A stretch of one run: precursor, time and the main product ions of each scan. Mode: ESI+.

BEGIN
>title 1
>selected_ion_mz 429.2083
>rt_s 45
151.036=0.14;
157.079=0.06;
253.097=0.07;
429.207=1.00
END

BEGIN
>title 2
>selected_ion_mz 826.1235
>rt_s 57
188.069=0.31;
189.074=0.05;
205.097=0.09;
209.079=0.03;
471.096=0.03;
622.029=1.00;
623.035=0.14;
624.032=0.04;
644.010=0.05
END

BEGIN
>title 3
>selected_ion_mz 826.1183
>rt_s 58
188.069=0.28;
189.071=0.04;
203.052=0.03;
205.096=0.12;
622.030=1.00;
623.030=0.13;
644.011=0.05
END

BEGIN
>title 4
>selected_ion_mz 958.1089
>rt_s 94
147.040=0.05;
337.088=1.00;
338.092=0.19;
644.011=0.38
END

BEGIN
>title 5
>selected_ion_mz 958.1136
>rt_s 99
337.089=1.00;
338.091=0.15;
443.151=0.05;
487.085=0.06;
601.135=0.08;
644.011=0.33
END

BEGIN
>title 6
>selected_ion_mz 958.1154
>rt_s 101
337.089=1.00;
338.088=0.21;
622.053=0.05;
644.007=0.28;
645.007=0.06
END

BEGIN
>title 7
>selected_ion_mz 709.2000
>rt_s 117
129.051=0.10;
139.038=0.13;
157.047=0.30;
163.037=1.00;
175.058=0.14;
269.078=0.18;
279.065=0.16;
295.060=0.60;
296.062=0.20;
297.074=0.32;
307.056=0.08;
313.071=0.11;
325.068=0.20;
326.073=0.06;
365.084=0.22;
365.118=0.11;
366.087=0.08;
499.125=0.12
END

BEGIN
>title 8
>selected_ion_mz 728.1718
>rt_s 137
163.037=0.37;
164.042=0.04;
355.100=0.05;
374.075=0.04;
377.083=1.00;
378.086=0.15
END

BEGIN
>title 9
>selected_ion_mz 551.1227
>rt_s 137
135.042=0.06;
145.026=0.07;
163.037=1.00;
164.040=0.11;
213.006=0.05;
218.994=0.04;
231.016=0.04;
255.017=0.05;
377.082=0.04;
387.058=0.04;
393.047=0.07;
411.059=0.14;
412.061=0.03;
429.070=0.12
END

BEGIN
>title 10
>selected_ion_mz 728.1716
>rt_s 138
163.037=0.39;
164.040=0.04;
355.101=0.05;
374.074=0.03;
377.083=1.00;
378.087=0.13
END

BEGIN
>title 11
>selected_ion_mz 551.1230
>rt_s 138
135.043=0.05;
145.027=0.06;
163.037=1.00;
164.040=0.10;
213.005=0.03;
231.015=0.03;
273.028=0.04;
375.039=0.03;
377.084=0.03;
393.050=0.10;
411.058=0.12;
429.067=0.08
END

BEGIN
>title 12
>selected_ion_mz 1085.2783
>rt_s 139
163.037=0.10;
374.075=0.07;
377.084=1.00;
378.087=0.16;
379.088=0.03;
551.122=0.09;
551.625=0.05
END

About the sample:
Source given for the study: food metagenome
Instrument: maXis
Method: C18 RP-UHPLC, Bruker maXis Impact Q-TOF, positive mode LC-MS/MS
Material: food and beverage
Extract: ethanol
Title: Global Foodomics dataset 3500
MassIVE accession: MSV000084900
